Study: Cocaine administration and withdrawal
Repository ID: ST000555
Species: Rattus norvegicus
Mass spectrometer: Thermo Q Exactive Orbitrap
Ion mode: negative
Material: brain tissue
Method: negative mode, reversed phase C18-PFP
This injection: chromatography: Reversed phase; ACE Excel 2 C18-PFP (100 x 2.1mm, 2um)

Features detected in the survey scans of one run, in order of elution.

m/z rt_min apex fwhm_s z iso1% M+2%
813.2 5.33 3.7e4 2 - - -
920.5 5.33 3.6e4 3 1 78 -
533.9 5.33 3.6e4 2 - - -
257.3 5.33 3.3e4 2 - - -
459.5 5.33 3.2e4 3 - - -
917.2 5.33 3.1e4 3 - - -
729.5 5.33 3.1e4 4 - - -
946.4 5.33 3.0e4 2 - - -
605.6 5.33 2.9e4 3 - - -
295.3 5.33 2.8e4 3 - - -
718.3 5.33 2.8e4 4 1 23 -
936.6 5.33 2.7e4 2 - - -
949.4 5.33 2.7e4 2 - - -
373.2 5.33 2.7e4 2 - - -
674.8 5.33 2.6e4 2 - - -
318.5 5.33 2.5e4 3 - - -
631.4 5.33 2.1e4 3 - - -
386.5 5.33 2.0e4 3 - - -
412.0 5.33 2.0e4 2 - - -
654.3 5.33 1.9e4 2 - - -
85.0 5.33 1.8e4 3 - - -
113.1 5.33 1.7e4 2 - - -
404.4 5.33 1.6e4 5 - - -
429.2 5.33 1.4e4 2 - - -
983.2 5.33 1.4e4 4 - - -
670.8 5.33 1.4e4 2 - - -
847.8 5.33 1.3e4 2 - - -
503.1 5.33 1.3e4 3 - - -
629.3 5.33 1.2e4 3 - - -
443.0 5.33 1.2e4 3 - - -
137.0 5.33 1.1e4 3 - - -
424.5 5.33 9.4e3 4 - - -
609.1 5.34 3.7e4 3 - - -
944.2 5.34 3.2e4 3 - - -
657.3 5.34 3.2e4 2 - - -
684.5 5.34 2.5e4 4 - - -
337.3 5.34 2.3e4 3 - - -
758.3 5.34 2.2e4 3 - - -
289.3 5.34 2.1e4 3 - - -
960.0 5.34 2.1e4 3 - - -
